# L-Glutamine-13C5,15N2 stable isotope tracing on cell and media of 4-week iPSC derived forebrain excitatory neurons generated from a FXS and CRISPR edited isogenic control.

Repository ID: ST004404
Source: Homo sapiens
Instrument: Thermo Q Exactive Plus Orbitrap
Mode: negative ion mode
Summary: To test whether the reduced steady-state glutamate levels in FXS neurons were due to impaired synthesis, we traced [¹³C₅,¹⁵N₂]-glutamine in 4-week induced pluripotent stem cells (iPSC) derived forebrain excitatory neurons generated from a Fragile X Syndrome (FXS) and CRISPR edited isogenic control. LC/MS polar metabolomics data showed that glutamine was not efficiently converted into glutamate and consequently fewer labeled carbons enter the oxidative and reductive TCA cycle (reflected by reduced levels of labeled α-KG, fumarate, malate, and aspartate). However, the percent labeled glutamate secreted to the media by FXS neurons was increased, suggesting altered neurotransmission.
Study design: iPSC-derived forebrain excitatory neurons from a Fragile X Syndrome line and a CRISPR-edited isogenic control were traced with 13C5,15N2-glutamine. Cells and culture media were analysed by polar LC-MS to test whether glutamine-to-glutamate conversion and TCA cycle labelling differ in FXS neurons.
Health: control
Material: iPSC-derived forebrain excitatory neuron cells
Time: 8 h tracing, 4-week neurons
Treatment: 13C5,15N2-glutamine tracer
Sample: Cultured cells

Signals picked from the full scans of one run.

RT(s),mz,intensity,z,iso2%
166,117.020,5.9e5,-,-
166,96.008,5.4e5,-,-
166,100.039,5.1e5,-,-
166,164.082,4.9e5,-,-
166,147.030,4.8e5,-,-
166,160.062,4.6e5,-,-
166,113.034,4.6e5,-,-
166,142.040,4.4e5,-,-
166,137.046,4.3e5,-,-
166,178.061,4.3e5,-,-
166,151.061,4.1e5,-,-
166,151.050,4.1e5,-,-
166,205.073,4.1e5,-,-
166,94.040,3.7e5,-,-
166,112.039,3.6e5,-,-
166,176.046,3.6e5,-,-
166,176.082,3.5e5,-,-
166,176.057,3.4e5,-,-
166,162.030,3.3e5,-,-
166,79.029,3.1e5,-,-
166,218.068,3.0e5,-,-
166,97.003,2.9e5,-,-
166,84.019,2.7e5,-,-
166,153.030,2.5e5,-,-
166,154.061,2.5e5,-,-
166,95.060,2.5e5,-,-
166,215.093,2.5e5,-,-
166,149.082,2.5e5,-,-
166,147.055,2.4e5,-,-
166,180.077,2.4e5,-,-
166,187.073,2.4e5,-,-
166,125.071,2.3e5,-,-
166,131.043,2.3e5,-,-
166,230.068,2.2e5,-,-
166,253.084,2.2e5,-,-
166,149.054,2.2e5,-,-
166,116.034,2.2e5,-,-
166,269.116,2.1e5,-,-
166,264.101,2.0e5,-,-
166,119.043,2.0e5,-,-
166,149.071,1.8e5,-,-
166,124.014,1.8e5,-,-
166,174.041,1.8e5,-,-
166,189.089,1.7e5,-,-
166,186.067,1.7e5,-,-
166,168.077,1.7e5,-,-
166,192.077,1.7e5,-,-
166,282.111,1.7e5,-,-
166,139.061,1.5e5,-,-
166,121.003,1.5e5,-,-
166,192.088,1.5e5,-,-
166,93.027,1.4e5,-,-
166,170.072,1.4e5,-,-
166,165.066,1.4e5,-,-
166,124.059,1.4e5,-,-
166,226.084,1.4e5,-,-
166,271.095,1.4e5,-,-
166,122.054,1.4e5,-,-
166,96.019,1.4e5,-,-
166,245.116,1.3e5,-,-
166,201.041,1.3e5,-,-
166,172.991,1.3e5,-,-
166,181.072,1.2e5,-,-
166,85.039,1.2e5,-,-
166,208.062,1.2e5,-,-
166,141.020,1.2e5,-,-
166,167.045,1.2e5,-,-
166,280.095,1.2e5,-,-
166,174.086,1.2e5,-,-
166,126.055,1.1e5,-,-
166,103.029,1.1e5,-,-
166,285.111,1.1e5,-,-
166,93.019,1.1e5,-,-
166,148.087,1.1e5,-,-
166,205.109,1.0e5,-,-
166,238.073,1.0e5,-,-
166,199.081,1.0e5,-,-
166,276.100,1.0e5,-,-
166,241.073,1.0e5,-,-
166,224.057,1.0e5,-,-
166,245.079,9.7e4,-,-
166,123.044,9.5e4,-,-
166,252.089,9.5e4,-,-
166,217.109,9.2e4,-,-
166,173.065,8.9e4,-,-
166,265.085,8.6e4,-,-
169,172.957,1.9e5,-,-
169,170.996,1.2e5,-,-
169,83.012,9.8e4,-,-
169,100.984,9.4e4,-,-
170,212.075,1.1e5,-,-
170,71.012,9.3e4,-,-
173,106.036,1.7e5,-,-
173,143.070,1.3e5,-,-
173,106.043,1.3e5,-,-
175,134.046,5.1e5,-,-
175,141.020,1.3e5,-,-
175,164.065,1.1e5,-,-
176,215.009,1.3e5,-,-
176,133.065,1.0e5,-,-
176,181.072,9.7e4,-,-
176,159.056,9.6e4,-,-
176,99.044,8.7e4,-,-
176,356.077,9.4e4,-,-
179,121.028,4.8e5,-,-
179,109.051,1.3e5,-,-
179,216.052,1.2e5,-,-
179,257.079,1.2e5,-,-
179,263.105,1.2e5,-,-
179,194.056,1.0e5,-,-
179,147.075,1.0e5,-,-
179,163.069,9.6e4,-,-
179,202.109,9.0e4,-,-
179,178.081,8.9e4,-,-
180,171.030,1.0e5,-,-
180,148.014,9.1e4,-,-
180,128.071,8.8e4,-,-
180,221.068,8.8e4,-,-
180,96.019,8.7e4,-,-
182,106.048,2.8e5,-,-
182,106.036,1.9e5,-,-
182,84.044,1.4e5,-,-
182,160.087,1.2e5,-,-
182,83.012,1.0e5,-,-
182,82.048,1.0e5,-,-
182,134.059,1.0e5,-,-
182,280.132,9.8e4,-,-
182,271.131,9.3e4,-,-
183,158.081,1.6e5,-,-
183,164.899,1.1e5,-,-
183,106.037,9.6e4,-,-
183,100.984,9.2e4,-,-
183,132.029,9.0e4,-,-
185,162.902,1.5e5,-,-
186,176.020,5.9e5,2,-
186,375.031,3.6e5,-,-
188,867.213,5.1e5,1,22
188,729.089,2.5e5,1,-
188,144.044,1.7e5,-,-
189,76.987,4.3e5,-,-
189,223.073,3.3e5,-,-
189,73.016,3.2e5,-,-
189,212.057,2.8e5,-,-
189,232.084,2.6e5,-,-
189,172.040,1.7e5,-,-
189,175.098,1.6e5,-,-
189,216.052,1.5e5,-,-
189,141.020,1.5e5,-,-
189,129.045,1.5e5,-,-
189,134.059,1.4e5,-,-
189,139.014,1.4e5,-,-
189,174.030,1.3e5,-,-
189,163.025,1.2e5,-,-
189,217.109,1.1e5,-,-
189,83.032,1.1e5,-,-
189,165.066,1.0e5,-,-
189,148.014,9.1e4,-,-
189,226.092,8.9e4,-,-
189,415.024,9.2e4,1,-
190,135.970,1.4e5,-,-
192,294.111,1.1e5,-,-
193,135.011,2.6e5,-,-
193,82.945,1.8e5,-,-
193,84.942,1.3e5,-,-
193,256.084,1.1e5,-,-
194,649.175,1.1e5,-,-
195,80.964,7.2e5,-,-
195,128.932,7.2e5,-,-
195,121.028,5.3e5,-,-
195,232.119,1.2e5,-,-
195,144.044,1.0e5,-,-
195,83.012,8.9e4,-,-
196,493.213,4.0e5,-,-
196,286.089,1.5e5,-,-
196,423.124,9.2e4,-,-
198,130.929,1.1e5,-,-
199,215.105,1.2e5,-,-
199,131.090,1.0e5,-,-
199,163.069,1.0e5,-,-
199,306.111,8.7e4,-,-
200,593.173,2.2e5,-,-
200,137.082,1.0e5,-,-
202,139.075,2.5e5,-,-
202,140.034,1.1e5,-,-
203,165.077,6.2e5,-,-
205,226.073,3.2e5,-,-
205,118.004,3.2e5,-,-
205,334.897,3.2e5,-,-
205,268.925,3.2e5,-,-
205,217.073,2.8e5,-,-
205,85.003,2.7e5,-,-
205,294.904,2.5e5,-,-
205,121.059,2.3e5,-,-
205,106.036,2.1e5,-,-
205,72.992,1.9e5,-,-
205,206.068,1.9e5,-,-
205,174.041,1.9e5,-,-
205,220.084,1.8e5,-,-
205,126.019,1.8e5,-,-
205,153.066,1.8e5,-,-
